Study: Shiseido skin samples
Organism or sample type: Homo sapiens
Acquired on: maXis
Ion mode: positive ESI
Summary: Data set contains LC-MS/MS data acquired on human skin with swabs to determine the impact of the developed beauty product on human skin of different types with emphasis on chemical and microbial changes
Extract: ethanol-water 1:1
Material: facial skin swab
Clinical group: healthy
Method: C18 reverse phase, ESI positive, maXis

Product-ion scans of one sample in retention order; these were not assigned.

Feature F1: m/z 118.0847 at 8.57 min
mzs = np.array([118.1153,118.0879,117.0812])
intensities = np.array([15,100,20])

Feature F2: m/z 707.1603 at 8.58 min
mzs = np.array([707.1643,705.5266,704.5359,703.5320,636.7042,584.0643,569.3901,446.1235,373.0861,223.1275])
intensities = np.array([100,10,41,32,4,4,4,5,6,4])

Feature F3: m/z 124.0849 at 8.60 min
mzs = np.array([124.0866,107.0615])
intensities = np.array([100,1])

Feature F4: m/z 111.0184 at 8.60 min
mzs = np.array([107.0108,100.0127])
intensities = np.array([73,100])

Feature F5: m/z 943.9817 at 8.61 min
mzs = np.array([943.9866,937.6264,928.6852,884.5714,755.0156,663.3958,651.3361,499.2611,476.3530,276.1951])
intensities = np.array([100,22,27,29,19,18,25,25,23,20])

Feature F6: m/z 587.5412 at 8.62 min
mzs = np.array([587.5466,358.7237,313.3041,286.8119,283.1788,255.9669,253.8765,244.1129,177.1077,157.0902])
intensities = np.array([100,6,5,7,6,7,4,7,7,9])

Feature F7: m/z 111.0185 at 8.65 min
mzs = np.array([111.0205,101.0080,100.0115,97.9554])
intensities = np.array([87,100,94,96])

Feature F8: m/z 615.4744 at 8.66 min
mzs = np.array([615.4834,613.4545,568.7551,567.4467,546.3849,477.3499,427.1409,414.7984,304.0865,256.2791])
intensities = np.array([100,8,6,5,10,6,8,6,9,6])

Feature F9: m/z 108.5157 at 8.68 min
mzs = np.array([90.5070])
intensities = np.array([100])

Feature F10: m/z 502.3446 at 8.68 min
mzs = np.array([502.3464,427.7260,412.7965,342.7634,298.8167,296.0825,279.8601,197.2245,167.0843,130.0454])
intensities = np.array([100,6,10,6,9,9,9,10,6,9])

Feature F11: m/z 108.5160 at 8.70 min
mzs = np.array([108.5158,100.5061,99.5110,88.0007])
intensities = np.array([38,38,100,41])

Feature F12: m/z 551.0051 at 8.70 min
mzs = np.array([536.9998,528.9872,528.0120,503.3329,481.9764,481.4771,469.3883,384.7382,267.9908,95.0073])
intensities = np.array([100,47,30,28,31,25,67,32,25,31])

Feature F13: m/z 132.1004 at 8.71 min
mzs = np.array([132.1042,115.9597,87.1019,86.0958])
intensities = np.array([100,6,32,62])

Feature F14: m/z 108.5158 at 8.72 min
mzs = np.array([99.5103])
intensities = np.array([100])

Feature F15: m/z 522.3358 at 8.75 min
mzs = np.array([522.3432,519.3732,505.4341,383.0737,352.7971,313.3026,303.1422,290.8277,208.9078,190.8927])
intensities = np.array([45,27,21,26,29,44,23,26,100,22])

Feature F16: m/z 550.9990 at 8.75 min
mzs = np.array([549.4904,549.0895,539.5383,538.0068,470.3881,469.3845,415.2523,371.2365,331.2269,267.0146])
intensities = np.array([46,35,39,34,51,100,25,24,25,32])

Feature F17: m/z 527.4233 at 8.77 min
mzs = np.array([527.4225,525.3508,508.4559,343.8350,310.9809,242.8556,226.9177,210.9202,190.8972,125.1282])
intensities = np.array([100,6,5,5,7,7,6,6,12,7])

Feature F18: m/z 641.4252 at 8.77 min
mzs = np.array([641.4319,525.8157,446.8078,437.2430,313.3069,284.8124,283.2623,188.0944,109.0423,89.0651])
intensities = np.array([100,12,13,12,32,20,15,14,15,12])

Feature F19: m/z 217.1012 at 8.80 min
mzs = np.array([217.1037,217.0771,216.9613,216.1145,216.0879])
intensities = np.array([100,10,13,13,10])

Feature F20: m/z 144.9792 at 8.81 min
mzs = np.array([144.9830,121.9663])
intensities = np.array([58,100])

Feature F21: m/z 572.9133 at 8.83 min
mzs = np.array([571.3630,451.3755,423.7872,318.2656,313.3087,311.2545,256.3220,197.2370,150.0519,117.0892])
intensities = np.array([61,76,66,48,100,51,48,48,60,72])

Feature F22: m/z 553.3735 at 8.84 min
mzs = np.array([553.3787,551.5048,550.9158,538.6658,481.2694,386.2355,314.3124,141.1647,95.0094,85.1036])
intensities = np.array([100,11,10,8,9,9,10,8,8,8])

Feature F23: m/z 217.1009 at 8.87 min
mzs = np.array([217.1026,133.9285])
intensities = np.array([100,12])

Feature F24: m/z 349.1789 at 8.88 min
mzs = np.array([349.1788,347.2936,347.2327,314.7451,276.2011])
intensities = np.array([100,9,14,8,10])

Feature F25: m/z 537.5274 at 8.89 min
mzs = np.array([537.5338,300.3025,299.3047,284.2901,283.2789,282.2778,281.2981,132.9887])
intensities = np.array([100,4,46,3,30,93,16,3])

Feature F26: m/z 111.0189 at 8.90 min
mzs = np.array([109.5115,108.6585])
intensities = np.array([100,31])

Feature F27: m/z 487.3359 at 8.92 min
mzs = np.array([487.3338,485.3391,426.8050,426.0222,416.7693,406.7809,391.0188,317.0917,263.2013,125.0763])
intensities = np.array([100,12,22,12,13,30,12,18,14,15])

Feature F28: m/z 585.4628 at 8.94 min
mzs = np.array([585.4667,582.9025,565.4871,491.4374,445.3528,375.1971,285.1792,282.2834,270.9842,263.0450])
intensities = np.array([100,2,2,2,3,2,2,2,2,3])

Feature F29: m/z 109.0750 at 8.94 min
mzs = np.array([109.1011,109.0738,108.0805,108.0532])
intensities = np.array([48,100,38,7])

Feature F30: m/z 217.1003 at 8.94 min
mzs = np.array([217.1034,164.1137,147.0711,114.0272])
intensities = np.array([100,6,5,8])
